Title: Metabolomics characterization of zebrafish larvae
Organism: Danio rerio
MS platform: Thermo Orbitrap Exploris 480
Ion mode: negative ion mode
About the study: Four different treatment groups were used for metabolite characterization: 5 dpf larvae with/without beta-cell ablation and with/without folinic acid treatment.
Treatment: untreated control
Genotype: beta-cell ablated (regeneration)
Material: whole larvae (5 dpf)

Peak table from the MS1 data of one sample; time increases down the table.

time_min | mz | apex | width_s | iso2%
2.25 | 484.237 | 1.1e5 | 9 | -
2.25 | 599.288 | 1.1e5 | 3 | -
2.25 | 300.205 | 1.1e5 | 6 | -
2.25 | 394.227 | 9.1e4 | 11 | -
2.25 | 309.041 | 9.1e4 | 5 | -
2.25 | 251.165 | 8.6e4 | 14 | -
2.25 | 253.181 | 8.5e4 | 12 | -
2.25 | 704.313 | 7.9e4 | 5 | -
2.25 | 228.169 | 7.4e4 | 10 | -
2.25 | 244.986 | 6.3e4 | 14 | -
2.25 | 197.155 | 6.0e4 | 7 | -
2.26 | 356.171 | 6.5e5 | 5 | -
2.26 | 291.160 | 5.6e5 | 5 | -
2.26 | 315.197 | 4.7e5 | 5 | -
2.26 | 236.096 | 4.0e5 | 6 | -
2.26 | 225.150 | 3.1e5 | 8 | -
2.26 | 371.066 | 3.1e5 | 5 | -
2.26 | 221.082 | 3.0e5 | 5 | -
2.26 | 269.176 | 2.7e5 | 9 | -
2.26 | 207.139 | 2.5e5 | 7 | -
2.26 | 366.192 | 2.3e5 | 6 | -
2.26 | 241.108 | 2.2e5 | 7 | -
2.26 | 307.155 | 2.1e5 | 5 | -
2.26 | 317.212 | 1.8e5 | 8 | -
2.26 | 307.191 | 1.8e5 | 7 | -
2.26 | 301.238 | 1.8e5 | 11 | -
2.26 | 297.207 | 1.3e5 | 7 | -
2.26 | 209.097 | 1.1e5 | 6 | -
2.26 | 309.207 | 1.1e5 | 9 | -
2.26 | 613.303 | 1.0e5 | 3 | -
2.26 | 160.038 | 9.6e4 | 35 | -
2.26 | 237.150 | 8.1e4 | 7 | -
2.26 | 314.242 | 7.7e4 | 7 | -
2.26 | 162.982 | 6.1e4 | 34 | -
2.27 | 290.050 | 4.9e5 | 4 | -
2.27 | 293.049 | 4.1e5 | 5 | -
2.27 | 211.134 | 3.8e5 | 7 | -
2.27 | 279.160 | 3.3e5 | 7 | -
2.27 | 224.027 | 3.0e5 | 5 | -
2.27 | 115.004 | 2.3e5 | 7 | -
2.27 | 191.108 | 2.0e5 | 17 | -
2.27 | 129.019 | 1.7e5 | 6 | -
2.27 | 132.827 | 1.7e5 | 5 | -
2.27 | 447.064 | 1.6e5 | 8 | -
2.27 | 324.254 | 1.6e5 | 14 | -
2.27 | 339.181 | 1.6e5 | 5 | -
2.27 | 167.038 | 1.4e5 | 6 | -
2.27 | 132.823 | 8.7e4 | 4 | -
2.27 | 227.065 | 8.2e4 | 3 | -
2.27 | 243.160 | 7.9e4 | 12 | -
2.27 | 345.032 | 7.6e4 | 6 | -
2.27 | 249.041 | 7.5e4 | 3 | -
2.27 | 631.225 | 6.4e4 | 3 | -
2.28 | 216.562 | 5.7e5 | 5 | -
2.28 | 158.061 | 5.5e5 | 7 | -
2.28 | 234.081 | 4.3e5 | 8 | -
2.28 | 225.025 | 2.7e5 | 4 | -
2.28 | 282.066 | 2.0e5 | 6 | -
2.28 | 177.092 | 1.6e5 | 5 | -
2.28 | 149.010 | 1.4e5 | 5 | -
2.28 | 213.092 | 1.2e5 | 4 | -
2.28 | 195.103 | 1.1e5 | 6 | -
2.28 | 199.018 | 9.0e4 | 5 | -
2.28 | 543.263 | 8.7e4 | 7 | -
2.28 | 210.150 | 7.9e4 | 3 | -
2.28 | 267.103 | 7.5e4 | 4 | -
2.28 | 434.131 | 7.4e4 | 5 | -
2.28 | 285.065 | 7.3e4 | 5 | -
2.28 | 355.264 | 6.6e4 | 6 | -
2.28 | 331.192 | 6.5e4 | 8 | -
2.28 | 352.178 | 6.5e4 | 12 | -
2.29 | 437.241 | 6.6e5 | 6 | -
2.29 | 241.057 | 5.4e5 | 7 | -
2.29 | 183.103 | 5.4e5 | 5 | -
2.29 | 388.180 | 5.0e5 | 7 | -
2.29 | 193.087 | 2.3e5 | 7 | -
2.29 | 166.040 | 2.2e5 | 6 | -
2.29 | 616.276 | 2.1e5 | 5 | -
2.29 | 220.088 | 1.8e5 | 5 | -
2.29 | 266.070 | 1.4e5 | 5 | -
2.29 | 315.058 | 1.3e5 | 5 | -
2.29 | 372.166 | 1.2e5 | 5 | -
2.29 | 257.212 | 1.1e5 | 7 | -
2.29 | 206.155 | 1.1e5 | 5 | -
2.29 | 528.069 | 9.4e4 | 4 | -
2.29 | 151.113 | 9.1e4 | 6 | -
2.29 | 494.260 | 8.8e4 | 6 | -
2.29 | 324.181 | 7.8e4 | 7 | -
2.29 | 280.086 | 6.2e4 | 4 | -
2.31 | 347.997 | 6.5e5 | 5 | -
2.31 | 403.234 | 5.8e5 | 10 | -
2.31 | 297.171 | 1.9e5 | 22 | -
2.31 | 315.011 | 1.5e5 | 5 | -
2.31 | 268.040 | 1.3e5 | 5 | -
2.31 | 454.052 | 1.3e5 | 6 | -
2.31 | 415.234 | 1.3e5 | 10 | -
2.31 | 466.229 | 1.3e5 | 6 | -
2.31 | 179.071 | 1.2e5 | 5 | -
2.31 | 480.244 | 1.1e5 | 7 | -
2.31 | 152.035 | 1.1e5 | 5 | -
2.31 | 153.128 | 9.7e4 | 5 | -
2.31 | 166.044 | 7.9e4 | 6 | -
2.31 | 794.505 | 6.8e4 | 10 | -
2.31 | 160.893 | 6.6e4 | 32 | -
2.31 | 201.150 | 6.1e4 | 3 | -
2.32 | 283.109 | 5.4e5 | 5 | -
2.32 | 173.495 | 4.8e5 | 5 | -
2.32 | 146.966 | 3.8e5 | 9 | -
2.32 | 227.165 | 3.8e5 | 10 | -
2.32 | 373.045 | 3.7e5 | 8 | -
2.32 | 211.098 | 3.0e5 | 10 | -
2.32 | 110.976 | 2.6e5 | 5 | -
2.32 | 138.020 | 2.0e5 | 4 | -
2.32 | 162.914 | 1.5e5 | 7 | -
2.32 | 248.166 | 1.0e5 | 5 | -
2.32 | 285.171 | 8.1e4 | 14 | -
2.32 | 312.190 | 6.8e4 | 5 | -
2.32 | 302.088 | 6.6e4 | 3 | -
2.32 | 124.984 | 6.5e4 | 3 | -
2.33 | 169.087 | 3.4e5 | 7 | -
2.33 | 332.038 | 3.0e5 | 7 | -
2.33 | 448.174 | 2.0e5 | 4 | -
2.33 | 253.087 | 1.9e5 | 12 | -
2.33 | 221.118 | 1.3e5 | 4 | -
2.33 | 379.118 | 1.1e5 | 3 | -
2.33 | 209.118 | 1.1e5 | 5 | -
2.33 | 316.140 | 9.1e4 | 3 | -
2.33 | 196.134 | 9.1e4 | 3 | -
2.33 | 299.223 | 9.1e4 | 9 | -
2.33 | 315.254 | 8.9e4 | 9 | -
2.34 | 241.145 | 4.4e5 | 9 | -
2.34 | 428.184 | 3.7e5 | 6 | -
2.34 | 755.607 | 2.4e5 | 11 | -
2.34 | 316.122 | 2.3e5 | 7 | -
2.34 | 243.197 | 1.9e5 | 6 | -
2.34 | 323.022 | 1.8e5 | 8 | -
2.34 | 330.138 | 1.8e5 | 7 | -
2.34 | 431.184 | 1.0e5 | 6 | -
2.34 | 280.122 | 9.8e4 | 9 | -
2.34 | 188.952 | 9.2e4 | 10 | -
2.34 | 190.949 | 7.8e4 | 9 | -
2.34 | 340.099 | 7.7e4 | 4 | -
2.34 | 492.243 | 7.5e4 | 7 | -
2.34 | 348.999 | 6.4e4 | 5 | -
2.34 | 268.155 | 6.0e4 | 8 | -
2.35 | 852.482 | 2.7e5 | 7 | -
2.35 | 231.008 | 2.3e5 | 4 | -
2.35 | 452.214 | 1.8e5 | 6 | -
2.35 | 182.046 | 1.7e5 | 5 | -
2.35 | 97.612 | 1.5e5 | 7 | -
2.35 | 554.203 | 1.5e5 | 7 | -
2.35 | 155.071 | 1.3e5 | 7 | -
2.35 | 158.993 | 1.2e5 | 6 | -
2.35 | 475.234 | 9.2e4 | 5 | -
2.35 | 243.087 | 9.1e4 | 6 | -
2.35 | 247.544 | 9.0e4 | 4 | -
2.35 | 332.117 | 8.1e4 | 9 | -
2.35 | 97.724 | 8.0e4 | 5 | -
2.35 | 291.110 | 8.0e4 | 5 | -
2.35 | 444.206 | 7.8e4 | 3 | -
2.35 | 393.133 | 7.7e4 | 6 | -
2.35 | 238.075 | 6.7e4 | 4 | -
2.35 | 527.268 | 6.0e4 | 5 | -
2.36 | 249.088 | 3.9e5 | 5 | -
2.36 | 199.134 | 2.3e5 | 12 | -
2.36 | 336.149 | 1.8e5 | 7 | -
2.36 | 390.196 | 8.9e4 | 8 | -
2.36 | 215.677 | 8.4e4 | 11 | -
2.36 | 226.145 | 7.6e4 | 7 | -
2.37 | 252.088 | 1.5e5 | 5 | -
2.37 | 160.043 | 6.7e4 | 5 | -
2.39 | 756.611 | 5.3e5 | 12 | -
2.39 | 300.055 | 4.7e5 | 5 | -
2.39 | 328.043 | 4.4e5 | 5 | -
2.39 | 215.347 | 2.9e5 | 6 | -
2.39 | 249.023 | 2.6e5 | 5 | -
2.39 | 263.023 | 2.4e5 | 6 | -
2.39 | 785.637 | 1.3e5 | 10 | -
2.39 | 754.603 | 1.0e5 | 12 | -
2.39 | 323.523 | 8.4e4 | 6 | -
2.39 | 395.244 | 6.9e4 | 5 | -
2.39 | 266.103 | 6.2e4 | 5 | -
2.40 | 180.067 | 6.1e5 | 5 | -
2.40 | 220.065 | 5.6e5 | 7 | -
2.40 | 241.039 | 4.1e5 | 5 | -
2.40 | 192.067 | 4.0e5 | 5 | -
2.40 | 216.031 | 2.8e5 | 5 | -
2.40 | 269.249 | 2.6e5 | 11 | -
2.40 | 225.062 | 1.8e5 | 5 | -
2.40 | 178.051 | 1.7e5 | 6 | -
2.40 | 208.047 | 1.7e5 | 5 | -
2.40 | 401.218 | 1.5e5 | 8 | -
2.40 | 187.134 | 1.5e5 | 5 | -
2.40 | 719.465 | 1.2e5 | 8 | -
2.40 | 854.493 | 1.1e5 | 7 | -
2.40 | 211.046 | 1.0e5 | 4 | -
2.40 | 418.263 | 9.7e4 | 4 | -
2.40 | 374.164 | 9.3e4 | 3 | -
2.40 | 169.048 | 9.0e4 | 3 | -
2.40 | 186.544 | 8.5e4 | 3 | -
